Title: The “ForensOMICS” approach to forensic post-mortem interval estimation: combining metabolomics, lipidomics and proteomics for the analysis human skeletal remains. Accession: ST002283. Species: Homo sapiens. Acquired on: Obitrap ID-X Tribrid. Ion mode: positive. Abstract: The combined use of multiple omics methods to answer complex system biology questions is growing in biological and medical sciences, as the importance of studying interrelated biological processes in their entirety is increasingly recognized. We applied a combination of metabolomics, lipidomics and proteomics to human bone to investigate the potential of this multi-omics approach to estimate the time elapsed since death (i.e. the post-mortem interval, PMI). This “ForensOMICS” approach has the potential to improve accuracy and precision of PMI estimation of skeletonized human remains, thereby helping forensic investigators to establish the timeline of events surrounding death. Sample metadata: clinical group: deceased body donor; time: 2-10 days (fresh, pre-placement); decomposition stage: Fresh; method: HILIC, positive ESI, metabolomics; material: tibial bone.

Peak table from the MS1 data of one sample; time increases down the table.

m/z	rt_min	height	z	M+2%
296.0081	9.15	1.7e5	-	-
536.2785	9.15	1.6e5	-	-
281.1573	9.15	1.5e5	-	-
623.4501	9.15	1.4e5	2	-
564.3567	9.15	1.4e5	1	-
601.4367	9.15	1.4e5	2	-
527.4008	9.15	1.3e5	-	-
711.5017	9.15	1.3e5	-	-
769.5436	9.15	1.3e5	2	-
792.0580	9.15	1.2e5	-	-
562.2937	9.15	1.2e5	-	-
461.2106	9.15	1.2e5	-	-
338.1788	9.15	1.2e5	-	-
470.2708	9.15	1.1e5	-	-
435.2314	9.15	1.1e5	-	-
579.4242	9.15	1.1e5	-	-
645.4636	9.15	1.1e5	-	-
535.3985	9.15	1.1e5	2	-
667.4763	9.15	1.1e5	2	-
689.4892	9.15	1.0e5	2	-
398.2388	9.15	1.0e5	-	-
733.5156	9.15	9.9e4	2	-
259.1754	9.15	8.6e4	-	-
557.4109	9.15	8.5e4	-	-
505.3882	9.15	8.4e4	2	-
857.5959	9.15	8.4e4	2	-
652.4090	9.15	8.1e4	-	-
665.4160	9.15	7.5e4	2	-
437.2343	9.15	7.5e4	-	-
200.1386	9.15	7.4e4	-	-
813.5697	9.15	7.4e4	2	-
548.7259	9.15	7.3e4	-	-
709.4426	9.15	7.3e4	-	-
394.2054	9.15	7.1e4	-	-
260.9919	9.15	7.1e4	-	-
643.4035	9.15	7.1e4	2	-
186.2209	9.15	7.0e4	-	-
321.1519	9.15	6.8e4	-	-
548.2786	9.15	6.7e4	-	-
289.9911	9.15	6.5e4	-	-
704.3674	9.15	6.4e4	-	-
660.3412	9.15	6.4e4	-	-
777.5399	9.15	6.3e4	2	-
228.0210	9.15	6.2e4	-	-
167.0784	9.15	6.2e4	-	-
835.5828	9.15	6.0e4	-	-
513.3850	9.15	6.0e4	2	-
297.0787	9.15	6.0e4	-	-
352.1218	9.15	6.0e4	-	-
948.7157	9.15	5.9e4	1	-
731.4554	9.15	5.8e4	-	-
293.1573	9.15	3.4e5	1	-
271.1753	9.15	2.5e5	1	-
380.1897	9.15	2.4e5	-	-
350.1789	9.15	2.3e5	-	-
173.4596	9.15	2.3e5	-	-
336.1629	9.15	2.0e5	-	-
520.3308	9.15	1.8e5	-	-
279.1328	9.15	1.6e5	1	-
281.0998	9.15	1.2e5	-	-
350.9612	9.15	1.1e5	-	-
477.2419	9.15	1.1e5	-	-
785.3517	9.15	9.7e4	-	-
312.1154	9.15	9.2e4	-	-
342.2122	9.15	8.5e4	-	-
365.0664	9.15	8.4e4	-	-
257.1711	9.15	7.8e4	-	-
619.3148	9.15	7.0e4	-	-
535.2465	9.15	7.0e4	-	-
481.2601	9.15	6.8e4	-	-
671.3455	9.15	6.8e4	-	-
496.2863	9.15	6.7e4	-	-
291.1416	9.15	6.5e4	-	-
759.3369	9.15	6.5e4	-	-
352.0317	9.15	6.4e4	-	-
228.1333	9.15	6.4e4	-	-
463.2264	9.15	6.1e4	-	-
683.3143	9.15	6.0e4	-	-
753.4683	9.15	5.8e4	-	-
661.2888	9.15	5.8e4	-	-
117.1381	9.17	2.3e5	-	-
142.0969	9.17	6.5e4	-	-
426.1972	9.20	3.1e5	1	-
117.0734	9.20	1.8e5	-	-
343.1965	9.20	1.8e5	1	-
422.1636	9.20	1.0e5	-	-
313.1857	9.20	9.5e4	-	-
712.3954	9.20	8.4e4	-	-
520.2836	9.20	8.3e4	-	-
398.2867	9.20	7.2e4	-	-
400.1814	9.20	6.3e4	-	-
504.2526	9.21	1.8e5	1	-
369.2125	9.21	1.7e5	-	-
335.1677	9.21	1.6e5	-	-
182.0804	9.21	1.2e5	-	-
188.1386	9.21	1.2e5	-	-
226.0442	9.21	8.8e4	-	-
210.1205	9.21	8.3e4	-	-
471.2549	9.21	7.3e4	-	-
770.5470	9.21	7.0e4	-	-
